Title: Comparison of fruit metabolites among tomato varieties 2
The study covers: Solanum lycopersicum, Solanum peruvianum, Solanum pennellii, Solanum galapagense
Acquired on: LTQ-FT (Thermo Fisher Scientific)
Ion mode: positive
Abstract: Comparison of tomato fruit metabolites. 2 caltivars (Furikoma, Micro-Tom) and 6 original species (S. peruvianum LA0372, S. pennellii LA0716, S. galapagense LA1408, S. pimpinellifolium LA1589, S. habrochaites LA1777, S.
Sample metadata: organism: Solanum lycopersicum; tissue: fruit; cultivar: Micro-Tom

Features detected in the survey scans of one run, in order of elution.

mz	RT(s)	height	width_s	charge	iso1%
1050.556	1194	7.0e4	7	-	-
534.293	1194	2.6e4	5	2	72
377.038	1194	9.8e3	12	-	-
554.782	1196	4.7e4	8	-	-
652.408	1196	2.9e4	5	-	-
541.267	1196	1.2e4	11	-	-
207.159	1196	9.9e3	12	-	-
198.186	1197	1.5e4	26	-	-
294.265	1197	1.4e4	16	-	-
239.212	1199	1.5e4	24	-	-
295.103	1199	1.2e4	14	-	-
495.246	1199	1.1e4	8	-	-
610.385	1201	5.2e4	7	-	-
810.900	1201	1.5e4	26	-	-
1221.266	1206	7.6e4	9	1	61
202.090	1206	3.3e4	5	-	-
594.404	1209	6.7e4	7	1	36
597.172	1211	5.2e4	12	-	-
243.117	1211	3.8e4	10	-	-
143.118	1211	1.1e4	39	-	-
347.170	1213	5.7e4	5	-	-
619.211	1213	3.3e4	8	-	-
435.130	1214	3.6e4	8	-	-
142.098	1216	5.9e4	12	-	-
310.665	1216	4.7e4	7	-	-
294.264	1216	1.7e4	20	-	-
195.088	1216	1.3e4	10	-	-
249.206	1218	3.0e4	47	-	-
395.192	1220	5.6e4	12	-	-
810.380	1220	1.2e4	25	-	-
308.001	1220	1.1e4	20	-	-
612.210	1220	8.5e3	18	-	-
885.076	1221	2.0e4	11	-	-
490.230	1223	2.6e4	7	-	-
475.219	1223	1.4e4	13	-	-
142.098	1223	9.2e3	9	-	-
540.939	1223	8.1e3	11	-	-
473.196	1225	6.5e4	7	-	-
249.206	1225	3.0e4	7	-	-
650.392	1225	1.8e4	11	-	-
236.184	1227	4.7e4	26	-	-
198.185	1227	1.5e4	34	-	-
324.207	1227	9.2e3	19	-	-
309.998	1229	1.4e4	54	-	-
435.124	1231	3.2e4	8	-	-
380.038	1231	1.1e4	27	-	-
1103.707	1231	9.3e3	13	-	-
1050.554	1233	5.7e4	8	-	-
609.294	1233	2.5e4	24	-	-
495.245	1233	2.3e4	11	-	-
599.199	1233	1.7e4	8	-	-
294.264	1233	1.6e4	14	-	-
818.414	1233	1.5e4	117	-	-
595.299	1235	3.4e4	9	-	-
561.762	1235	2.9e4	7	-	-
266.233	1235	2.8e4	13	-	-
239.212	1235	1.4e4	38	-	-
373.139	1236	5.8e4	7	-	-
457.150	1238	2.0e4	7	-	-
325.114	1238	1.6e4	9	-	-
490.355	1240	7.3e4	7	-	-
142.098	1240	7.0e4	26	-	-
814.464	1240	4.0e4	7	-	-
841.356	1240	3.6e4	10	-	-
619.211	1240	3.0e4	12	-	-
295.103	1240	2.4e4	12	-	-
1109.486	1240	1.8e4	11	-	-
652.419	1242	4.8e4	9	-	-
451.130	1244	5.9e4	12	-	-
475.218	1244	2.1e4	13	-	-
380.039	1244	6.7e3	18	-	-
535.194	1245	5.9e4	7	-	-
610.213	1245	1.0e4	110	-	-
810.886	1247	8.6e3	16	-	-
378.040	1249	2.7e4	20	-	-
619.261	1249	1.9e4	11	-	-
533.260	1249	1.7e4	11	-	-
207.159	1249	1.2e4	47	-	-
435.124	1251	4.7e4	9	-	-
273.076	1251	4.1e4	7	-	-
266.233	1251	3.0e4	32	-	-
713.261	1251	1.4e4	11	-	-
382.030	1251	1.2e4	25	-	-
199.030	1251	1.0e4	76	-	-
142.098	1252	7.4e4	20	-	-
609.271	1252	5.7e4	23	-	-
609.293	1252	2.2e4	16	1	34
1118.730	1252	2.0e4	25	1	69
810.437	1252	1.1e4	47	-	-
195.088	1252	9.3e3	20	-	-
541.282	1254	1.6e4	18	-	-
666.373	1256	5.8e4	7	1	33
419.192	1256	1.8e4	7	-	-
619.211	1258	2.1e4	9	-	-
224.186	1258	1.4e4	41	-	-
505.337	1258	1.0e4	7	-	-
595.299	1260	5.1e4	7	-	-
473.203	1262	4.8e4	7	-	-
449.109	1262	1.2e4	12	-	-
143.118	1262	1.2e4	54	-	-
142.098	1263	7.0e4	14	-	-
465.097	1263	3.9e4	9	-	-
1062.521	1265	3.1e4	7	-	-
376.013	1265	9.7e3	12	-	-
379.043	1268	5.1e3	11	-	-
249.206	1272	2.9e4	47	-	-
818.916	1272	1.2e4	22	-	-
1365.214	1274	7.1e4	8	3	125
143.118	1274	1.2e4	18	-	-
612.209	1274	6.8e3	22	-	-
265.144	1276	2.0e4	14	-	-
674.326	1276	1.5e4	10	-	-
380.037	1276	9.3e3	18	-	-
810.450	1276	7.2e3	16	-	-
1327.625	1278	2.5e4	14	-	-
619.262	1278	1.6e4	8	-	-
236.184	1280	4.8e4	15	-	-
266.233	1280	3.1e4	29	-	-
1119.729	1280	1.8e4	27	-	-
1346.636	1282	5.5e4	6	-	-
871.472	1282	3.0e4	11	-	-
252.217	1284	6.2e3	9	-	-
873.487	1286	2.4e4	10	-	-
1048.535	1286	2.3e4	17	-	-
1329.580	1286	2.1e4	10	1	63
711.434	1286	1.7e4	10	-	-
198.185	1289	1.6e4	45	-	-
594.402	1291	6.5e4	8	-	-
1197.594	1291	3.9e4	10	1	70
521.130	1291	2.1e4	11	-	-
382.030	1291	1.1e4	38	-	-
592.385	1291	1.1e4	9	-	-
1051.500	1291	5.9e3	11	-	-
142.098	1292	6.6e4	9	-	-
597.182	1292	4.2e4	7	-	-
551.095	1292	3.5e4	7	-	-
249.206	1292	2.9e4	14	-	-
517.135	1292	2.8e4	7	-	-
381.036	1292	1.8e4	42	-	-
541.265	1292	1.2e4	27	-	-
462.227	1294	5.4e4	7	-	-
239.212	1294	1.4e4	60	-	-
810.436	1294	1.2e4	60	-	-
540.939	1294	7.8e3	33	-	-
415.160	1296	2.6e4	5	-	-
319.139	1296	2.1e4	7	-	-
234.116	1296	2.0e4	12	-	-
811.402	1296	1.8e4	46	-	-
224.186	1296	1.4e4	25	-	-
475.218	1297	1.7e4	9	-	-
1495.782	1297	1.1e4	15	-	-
609.312	1297	6.1e3	19	-	-
695.294	1299	4.5e4	7	-	-
581.188	1301	7.7e4	10	-	-
841.352	1301	5.6e4	7	-	-
380.028	1301	2.0e4	100	-	-
516.238	1301	1.9e4	13	-	-
433.171	1301	1.3e4	13	-	-
309.998	1305	1.3e4	67	-	-
818.916	1305	9.5e3	17	-	-
1102.665	1307	6.0e3	13	-	-
249.206	1309	2.8e4	8	-	-
1346.871	1311	7.6e4	5	-	-
1346.537	1311	6.9e4	7	-	-
1009.904	1311	6.8e4	5	-	-
266.233	1311	3.3e4	28	-	-
315.138	1311	2.8e4	7	-	-
810.899	1311	2.2e4	45	-	-
476.207	1311	1.7e4	15	-	-
781.330	1313	4.8e4	9	-	-
198.185	1313	1.4e4	43	-	-
540.604	1313	1.0e4	27	-	-
1347.144	1313	9.5e3	10	-	-
324.207	1313	9.3e3	39	-	-
1032.510	1314	2.9e4	8	-	-
610.304	1314	5.3e3	12	-	-
610.274	1316	2.4e4	67	-	-
469.355	1316	2.4e4	79	-	-
381.036	1316	2.1e4	68	-	-
239.212	1316	1.4e4	8	-	-
143.118	1316	1.3e4	29	-	-
810.936	1316	1.1e4	32	-	-
933.268	1319	4.7e4	7	1	57
554.151	1319	2.0e4	7	-	-
537.139	1319	1.2e4	7	-	-
532.787	1321	5.4e4	5	-	-
473.202	1321	2.2e4	9	-	-
142.098	1323	6.6e4	5	-	-
236.184	1325	5.2e4	21	-	-
380.037	1325	7.7e3	27	-	-
291.098	1327	4.3e4	7	-	-
609.271	1328	6.5e4	65	-	-
449.109	1328	3.4e4	7	-	-
235.182	1328	3.3e4	5	-	-
810.399	1328	2.6e4	75	-	-
391.285	1328	1.0e4	31	-	-
540.613	1330	5.1e4	77	-	-
609.292	1330	2.7e4	65	-	-
382.030	1330	1.5e4	70	-	-
308.001	1330	1.4e4	96	-	-
609.300	1330	1.2e4	12	-	-
142.098	1333	7.3e4	15	-	-
451.125	1333	5.1e4	15	1	24
1034.613	1333	3.4e4	9	-	-
269.809	1333	1.4e4	10	-	-
528.773	1335	4.8e4	7	-	-
619.212	1335	4.5e4	9	-	-
457.150	1335	3.1e4	7	-	-
376.023	1335	8.7e3	35	-	-
142.099	1335	7.3e3	12	-	-
1065.554	1337	2.4e4	9	-	-
195.088	1339	1.2e4	35	-	-
1303.524	1342	5.5e4	7	-	-
1043.408	1342	1.2e4	9	-	-
777.361	1344	3.2e4	9	-	-
970.949	1345	7.3e4	7	-	-
785.567	1345	6.8e4	9	-	-
776.760	1345	6.1e4	9	-	-
777.162	1345	4.6e4	9	-	-
785.967	1345	4.5e4	9	-	-
970.699	1345	4.2e4	10	2	112
785.366	1345	3.9e4	7	-	-
981.713	1345	2.8e4	7	-	-
971.450	1345	2.7e4	7	-	-
776.559	1345	2.6e4	9	-	-
956.192	1347	7.6e4	7	-	-
833.985	1347	7.5e4	9	-	-
786.169	1347	3.4e4	7	-	-
834.985	1349	8.0e4	9	-	-
1042.476	1349	6.4e4	9	2	149
1043.227	1349	5.8e4	7	-	-
1042.226	1349	3.0e4	5	-	-
610.306	1349	7.0e3	13	-	-
451.125	1351	7.7e4	9	-	-
743.139	1351	4.6e4	5	-	-
928.424	1351	3.7e4	7	-	-
249.206	1352	3.2e4	79	-	-
759.216	1352	2.6e4	6	-	-
540.601	1352	5.3e3	18	-	-
820.172	1354	6.0e4	7	-	-
820.372	1354	5.7e4	7	-	-
611.288	1354	2.3e4	125	-	-
224.186	1354	1.7e4	23	-	-
1010.460	1356	7.3e4	9	2	103
539.619	1356	1.3e4	29	-	-
810.382	1356	1.1e4	36	-	-
808.367	1358	6.5e4	7	-	-
809.368	1358	5.4e4	11	-	-
1011.211	1358	4.7e4	9	-	-
517.135	1358	2.5e4	9	-	-
540.938	1358	1.0e4	36	-	-
541.265	1358	6.0e3	15	-	-
465.134	1360	2.9e4	8	-	-
617.318	1360	2.8e4	6	-	-
290.142	1360	1.2e4	29	-	-
273.076	1360	9.0e3	8	-	-
810.437	1362	1.2e4	13	-	-
449.197	1362	1.2e4	8	-	-
609.270	1364	7.1e4	40	-	-
198.185	1364	2.0e4	34	-	-
239.212	1364	1.7e4	49	-	-
540.604	1364	9.6e3	27	-	-
142.098	1366	6.2e4	16	-	-
811.921	1366	2.6e4	120	-	-
1123.681	1366	1.3e4	36	-	-
810.900	1368	2.3e4	30	-	-
380.028	1368	2.1e4	40	-	-
609.241	1368	6.4e3	15	-	-
741.355	1370	1.4e4	14	-	-
811.421	1373	7.6e4	179	-	-
342.134	1373	6.5e4	8	-	-
1118.727	1373	2.4e4	38	1	63
207.159	1373	1.1e4	24	-	-
376.050	1373	5.0e3	17	-	-
1101.700	1375	3.5e4	41	1	68
818.916	1375	1.9e4	34	-	-
1139.653	1375	1.3e4	25	-	-
224.186	1375	1.2e4	10	-	-
540.621	1375	5.0e3	17	-	-
143.118	1377	1.3e4	14	-	-
294.264	1377	9.7e3	19	-	-
142.098	1379	7.3e4	28	-	-
379.039	1379	6.6e4	48	-	-
376.034	1379	5.8e4	184	-	-
266.233	1379	3.4e4	28	-	-
610.214	1379	9.7e3	45	-	-
236.177	1379	5.0e3	15	-	-
540.948	1381	4.5e4	47	-	-
457.156	1381	1.9e4	7	-	-
1106.542	1381	1.9e4	7	-	-
457.213	1381	1.5e4	11	-	-
309.998	1381	1.2e4	50	-	-
324.207	1381	9.6e3	27	-	-
457.201	1383	3.6e4	9	-	-
239.212	1385	1.6e4	17	-	-
609.300	1385	1.2e4	36	-	-
679.300	1386	6.0e4	7	1	37
195.088	1388	1.1e4	9	-	-
1133.264	1390	2.8e4	7	-	-
359.748	1394	3.8e4	14	-	-
269.812	1394	3.7e4	17	-	-
1094.073	1394	3.0e4	9	-	-
236.182	1394	2.4e4	12	-	-
1456.635	1395	4.6e4	7	3	256
539.617	1395	4.3e4	14	-	-
269.809	1395	3.7e4	14	-	-
539.624	1395	3.4e4	17	-	-
215.848	1395	3.4e4	12	-	-
1093.337	1397	5.6e4	11	-	-
359.743	1397	3.9e4	12	-	-
1093.087	1397	3.4e4	9	-	-
1093.819	1397	3.1e4	10	-	-
1092.799	1397	3.0e4	11	-	-
143.118	1401	1.4e4	28	-	-
1109.006	1402	6.4e4	7	-	-
1107.942	1402	4.8e4	7	-	-
1108.213	1402	4.7e4	7	-	-
1476.345	1402	4.5e4	7	-	-
198.185	1402	1.8e4	48	-	-
249.207	1404	3.3e4	21	-	-
457.202	1409	3.3e4	12	-	-
377.037	1409	6.0e3	10	-	-
521.152	1411	1.2e4	10	-	-
361.126	1413	7.2e4	7	-	-
538.157	1413	3.6e4	9	-	-
1129.408	1413	1.8e4	12	-	-
1163.791	1414	6.9e4	9	2	142
1164.544	1414	6.9e4	11	-	-
142.098	1414	5.7e4	12	-	-
266.233	1414	3.0e4	19	-	-
224.186	1414	1.6e4	32	-	-
1164.251	1414	1.3e4	7	-	-
407.192	1416	2.0e4	7	-	-
308.001	1416	1.1e4	7	-	-
376.035	1418	5.5e4	30	-	-
239.212	1418	1.8e4	38	-	-
379.035	1418	8.5e3	23	-	-
377.042	1419	6.1e4	20	-	-
703.319	1419	3.6e4	7	-	-
693.278	1419	2.7e4	6	-	-
540.621	1421	5.5e3	23	-	-
379.039	1425	5.7e4	36	-	-
266.233	1425	3.4e4	7	-	-
610.304	1425	6.9e3	14	-	-
551.131	1427	6.6e4	11	1	24
249.206	1427	2.9e4	19	-	-
810.374	1427	8.3e3	20	-	-
199.029	1427	7.9e3	15	-	-
540.604	1429	1.2e4	42	-	-
142.098	1430	7.0e4	8	-	-
294.264	1430	8.3e3	26	-	-
810.449	1430	6.7e3	23	-	-
266.230	1430	4.6e3	15	-	-
143.118	1432	1.4e4	46	-	-
207.159	1432	1.2e4	48	-	-
1495.791	1434	1.3e4	14	-	-
1103.703	1434	1.1e4	31	-	-
521.114	1434	5.9e3	16	-	-
543.280	1436	2.2e4	10	-	-
612.207	1436	4.9e3	16	-	-
457.207	1438	5.5e4	10	-	-
613.156	1441	3.1e4	12	1	38
331.205	1441	1.6e4	8	-	-
617.317	1441	1.2e4	14	-	-
199.029	1441	1.1e4	14	-	-
810.900	1443	2.5e4	32	-	-
380.043	1443	5.4e3	20	-	-
143.060	1443	4.3e3	22	-	-
249.206	1445	2.9e4	16	-	-
381.036	1445	2.3e4	50	-	-
380.036	1445	1.1e4	62	-	-
1118.686	1445	8.0e3	30	-	-
142.098	1447	7.5e4	20	-	-
377.041	1447	6.0e4	54	-	-
379.038	1449	6.2e4	16	-	-
611.275	1449	8.2e3	18	-	-
811.437	1451	7.2e3	52	-	-
266.233	1453	3.6e4	35	-	-
195.088	1453	9.2e3	41	-	-
812.420	1453	8.7e3	52	-	-
324.207	1453	7.7e3	26	-	-
198.185	1455	1.8e4	25	-	-
818.914	1455	1.6e4	37	-	-
224.186	1455	1.6e4	54	-	-
215.847	1455	9.3e3	10	-	-
142.098	1457	6.0e4	18	-	-
377.043	1457	5.2e4	12	-	-
239.212	1457	3.0e4	10	-	-
488.176	1459	8.0e4	8	1	22
469.354	1459	2.2e4	57	-	-
1139.652	1459	1.1e4	45	-	-
376.049	1459	6.5e3	48	-	-
521.129	1461	5.3e4	10	-	-
217.040	1461	4.7e3	13	-	-
309.998	1463	1.3e4	89	-	-
1495.793	1463	1.0e4	14	-	-
249.206	1465	3.2e4	21	-	-
359.752	1465	1.2e4	43	-	-
215.849	1465	9.0e3	19	-	-
543.280	1467	2.0e4	15	-	-
